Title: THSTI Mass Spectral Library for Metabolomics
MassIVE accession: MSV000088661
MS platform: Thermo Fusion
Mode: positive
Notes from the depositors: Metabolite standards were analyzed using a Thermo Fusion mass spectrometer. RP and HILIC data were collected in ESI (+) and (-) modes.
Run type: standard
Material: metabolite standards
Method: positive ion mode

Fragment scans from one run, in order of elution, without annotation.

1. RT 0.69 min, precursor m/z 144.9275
strong (>30%): 121.966
medium (5-30%): 62.929 103.955

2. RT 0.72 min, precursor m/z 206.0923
strong (>30%): 101.008 119.019 123.964 138.992 142.035
medium (5-30%): 64.927 79.956 82.998 105.954 121.966 124.024 137.029 146.980 160.045 162.008 163.969 165.051 179.035 182.961
weak (<5%): 62.888 75.969

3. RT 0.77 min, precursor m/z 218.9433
strong (>30%): 104.992 136.940 159.014
medium (5-30%): 134.178
weak (<5%): 124.057

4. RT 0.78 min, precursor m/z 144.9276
strong (>30%): 121.966
medium (5-30%): 62.929 103.955

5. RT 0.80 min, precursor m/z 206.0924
strong (>30%): 101.008 119.019 138.992 142.035
medium (5-30%): 82.998 121.966 123.964 124.024 137.029 147.992 160.045 162.008 165.050 179.035
weak (<5%): 52.962 79.956

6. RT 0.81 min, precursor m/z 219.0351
strong (>30%): 104.992 136.940 159.013
medium (5-30%): 89.921
weak (<5%): 116.029 117.079 118.870 131.912

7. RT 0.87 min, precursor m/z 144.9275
strong (>30%): 121.966
medium (5-30%): 62.929 103.955
weak (<5%): 52.039 82.069

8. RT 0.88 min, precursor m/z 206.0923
strong (>30%): 101.008 119.019 138.992 142.035
medium (5-30%): 82.998 123.964 124.024 137.029 160.045 162.008 165.050 179.034
weak (<5%): 105.953 121.966 146.979 147.992 151.808

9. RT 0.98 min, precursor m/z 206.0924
strong (>30%): 101.008 119.019 142.035
medium (5-30%): 82.998 123.964 124.024 137.029 160.045 165.050
weak (<5%): 51.008 55.982 68.080 101.070

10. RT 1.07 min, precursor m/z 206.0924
strong (>30%): 101.008 119.019 142.035
medium (5-30%): 82.998 123.964 124.024 137.029 138.992 160.045 165.050
weak (<5%): 164.961

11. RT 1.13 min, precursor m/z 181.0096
strong (>30%): 98.975 116.986
medium (5-30%): 134.996 140.001 158.012

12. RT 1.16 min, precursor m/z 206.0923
strong (>30%): 101.008 119.019 142.035
medium (5-30%): 82.998 123.964 124.024 137.029 160.045 165.050
weak (<5%): 51.015 73.064 80.107

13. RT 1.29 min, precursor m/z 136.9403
strong (>30%): 81.070 94.040 95.085 110.035 119.035

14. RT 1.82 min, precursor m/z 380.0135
strong (>30%): 322.053 344.036
medium (5-30%): 89.895 96.921 105.904 174.038 265.029 306.080 322.074 369.941
weak (<5%): 354.267

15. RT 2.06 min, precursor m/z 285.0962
strong (>30%): 152.056 153.060
medium (5-30%): 135.030 136.033 153.053
weak (<5%): 110.035 154.044

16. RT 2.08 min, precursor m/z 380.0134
strong (>30%): 322.054 344.036
medium (5-30%): 54.020 67.046 96.922 174.038 176.098 190.012 211.197 220.794 306.079 352.009

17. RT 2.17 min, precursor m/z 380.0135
strong (>30%): 322.054 344.035
medium (5-30%): 96.921 112.896 174.038 190.012 256.766 306.080

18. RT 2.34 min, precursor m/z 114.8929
strong (>30%): 69.070 72.081 79.054 96.081
medium (5-30%): 91.057

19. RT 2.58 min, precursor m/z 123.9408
strong (>30%): 80.049 83.060
medium (5-30%): 82.052

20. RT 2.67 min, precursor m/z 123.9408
strong (>30%): 82.052 83.060 85.950 112.039
medium (5-30%): 55.047 57.055 59.972 66.084 81.892 88.945

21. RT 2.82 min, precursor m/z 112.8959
strong (>30%): 95.024 112.895
medium (5-30%): 94.040 96.081

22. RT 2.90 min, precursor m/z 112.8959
strong (>30%): 95.024
medium (5-30%): 79.073 94.040 96.080 112.895

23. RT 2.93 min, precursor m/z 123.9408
strong (>30%): 83.060
medium (5-30%): 52.022 76.894 96.044

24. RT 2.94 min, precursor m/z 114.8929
strong (>30%): 69.070 72.081 79.054 96.080
medium (5-30%): 97.065

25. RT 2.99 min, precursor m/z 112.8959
strong (>30%): 95.024 112.895
medium (5-30%): 94.040

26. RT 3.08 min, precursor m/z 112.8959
strong (>30%): 95.024
medium (5-30%): 58.059 94.040 96.080 112.895

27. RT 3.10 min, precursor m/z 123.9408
strong (>30%): 83.060 107.060
medium (5-30%): 71.998 80.049 85.025

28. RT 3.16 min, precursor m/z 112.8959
strong (>30%): 95.024
medium (5-30%): 94.040 112.896

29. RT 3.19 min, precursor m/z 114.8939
strong (>30%): 69.070 72.081 79.054 96.080
medium (5-30%): 57.987 67.054 78.050 113.037

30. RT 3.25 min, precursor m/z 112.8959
strong (>30%): 95.024
medium (5-30%): 69.045 94.040 96.081 112.895

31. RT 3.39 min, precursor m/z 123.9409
strong (>30%): 80.049 82.052 83.060 96.044

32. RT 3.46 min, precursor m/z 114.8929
strong (>30%): 72.081 79.054 96.080
medium (5-30%): 114.893

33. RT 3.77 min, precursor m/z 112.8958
strong (>30%): 95.024
medium (5-30%): 69.045 94.040 96.081 112.895

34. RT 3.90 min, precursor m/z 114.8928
strong (>30%): 69.070 72.081 79.054 96.081 97.065
medium (5-30%): 84.056 95.049

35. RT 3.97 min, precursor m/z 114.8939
strong (>30%): 59.940 69.070 72.081 79.054 96.081
medium (5-30%): 107.988

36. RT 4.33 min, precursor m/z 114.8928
strong (>30%): 69.070 72.081 79.054 96.081
medium (5-30%): 74.060 114.893

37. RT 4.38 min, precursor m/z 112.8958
strong (>30%): 95.024
medium (5-30%): 51.947 86.035 91.975 112.896

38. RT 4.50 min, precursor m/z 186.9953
strong (>30%): 104.992
medium (5-30%): 50.365 50.476 54.659 54.859 55.649 62.104 88.647 92.262 93.186 153.418 161.488 164.243 173.479

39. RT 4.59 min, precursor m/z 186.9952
strong (>30%): 104.992
medium (5-30%): 51.000 100.131

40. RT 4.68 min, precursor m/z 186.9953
strong (>30%): 104.992
medium (5-30%): 78.918 112.895 155.993 157.816 158.861
weak (<5%): 61.070

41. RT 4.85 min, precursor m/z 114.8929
strong (>30%): 69.070 72.081 79.054 96.081
medium (5-30%): 69.911 70.065 77.020

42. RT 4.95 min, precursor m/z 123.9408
strong (>30%): 80.049 83.060 96.044

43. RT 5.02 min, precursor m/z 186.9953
strong (>30%): 104.992
weak (<5%): 86.010 113.906 130.158 146.047 175.048 182.215

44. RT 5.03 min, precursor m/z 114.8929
strong (>30%): 69.070 72.081 79.054 96.080

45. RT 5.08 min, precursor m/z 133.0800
strong (>30%): 90.055 91.058 133.080

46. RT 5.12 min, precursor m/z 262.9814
strong (>30%): 90.055 132.077
medium (5-30%): 104.992 180.978 198.988
weak (<5%): 180.068

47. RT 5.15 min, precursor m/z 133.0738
strong (>30%): 90.055 91.058
medium (5-30%): 88.058 91.052 133.073
weak (<5%): 66.994 115.069 130.120

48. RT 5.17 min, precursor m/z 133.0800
strong (>30%): 90.055 91.058 133.080
weak (<5%): 88.058

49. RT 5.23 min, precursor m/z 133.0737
strong (>30%): 90.055 91.058
medium (5-30%): 88.058 133.073
weak (<5%): 58.050 100.966 114.095

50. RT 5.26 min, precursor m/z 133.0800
strong (>30%): 90.055 91.058 133.080
medium (5-30%): 88.058
weak (<5%): 52.048 110.963 115.069

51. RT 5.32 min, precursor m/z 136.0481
strong (>30%): 119.035
medium (5-30%): 101.003 101.133
